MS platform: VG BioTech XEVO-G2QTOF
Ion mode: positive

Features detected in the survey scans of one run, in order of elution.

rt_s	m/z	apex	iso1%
38	107.954	1.5e2	-
39	143.961	3.3e2	-
39	159.964	2.4e2	-
39	97.970	2.1e2	-
40	142.963	1.8e2	-
40	186.962	3.7e2	-
40	163.943	2.2e2	-
40	149.928	2.0e2	-
40	97.967	1.8e2	-
40	156.969	1.2e2	-
40	184.983	2.0e2	-
40	171.997	1.2e2	-
42	112.016	1.3e2	-
43	94.546	2.2e2	-
44	232.920	1.2e2	-
45	266.018	1.8e2	-
52	176.093	3.5e2	-
55	98.983	4.1e2	-
56	351.066	3.8e2	-
56	106.050	2.4e2	-
56	133.050	1.3e2	-
57	109.028	4.1e2	-
57	190.109	4.0e2	-
57	273.080	3.1e2	-
57	739.169	2.9e2	-
57	159.026	2.8e2	-
57	326.117	2.7e2	-
57	174.039	2.1e2	-
58	99.044	3.1e2	-
58	128.071	2.4e2	-
58	378.022	2.2e2	-
58	158.115	1.8e2	-
58	219.020	1.5e2	-
58	216.968	1.3e2	-
58	219.096	1.3e2	-
59	499.114	3.8e2	-
59	348.070	3.4e2	-
59	531.065	3.1e2	-
59	89.023	3.1e2	-
59	368.003	2.9e2	-
59	261.033	2.2e2	-
59	455.087	1.9e2	-
59	162.077	1.9e2	-
59	161.044	1.5e2	-
59	285.918	1.2e2	-
60	101.022	1.8e2	-
60	172.059	1.4e2	-
61	405.005	2.6e2	-
63	177.957	1.7e2	-
64	171.029	2.3e2	-
64	333.963	1.6e2	-
64	356.153	1.4e2	-
65	254.965	2.7e2	-
65	153.128	1.4e2	-
65	203.001	1.2e2	-
66	190.107	2.8e2	-
66	159.942	1.7e2	-
66	247.042	1.4e2	-
66	293.008	4.0e2	-
66	346.052	1.7e2	-
67	231.967	3.7e2	-
67	150.076	3.4e2	-
67	189.042	2.5e2	-
67	277.936	3.9e2	-
67	177.954	2.9e2	-
67	101.023	2.6e2	-
67	123.011	2.0e2	-
67	131.030	2.0e2	-
68	229.974	3.4e2	-
68	259.962	2.1e2	-
68	251.065	1.8e2	-
68	284.132	1.3e2	-
68	286.918	1.5e2	-
68	98.986	1.4e2	-
68	351.011	1.3e2	-
68	130.968	2.6e2	-
68	251.072	1.7e2	-
68	152.011	1.4e2	-
68	206.952	1.2e2	-
69	335.985	2.2e2	-
69	175.027	1.9e2	-
69	99.007	1.6e2	-
69	131.034	2.7e2	-
69	113.962	2.1e2	-
69	229.951	1.7e2	-
69	381.096	2.3e2	-
69	128.949	2.2e2	-
70	158.961	1.9e2	-
70	110.008	1.3e2	-
70	335.978	4.0e2	-
70	190.109	1.7e2	-
70	159.949	1.6e2	-
70	263.051	1.6e2	-
70	98.983	1.6e2	-
70	405.008	1.5e2	-
72	174.074	3.8e2	-
72	72.080	3.1e2	-
72	130.965	2.4e2	-
72	223.066	1.2e2	-
72	148.056	3.5e2	-
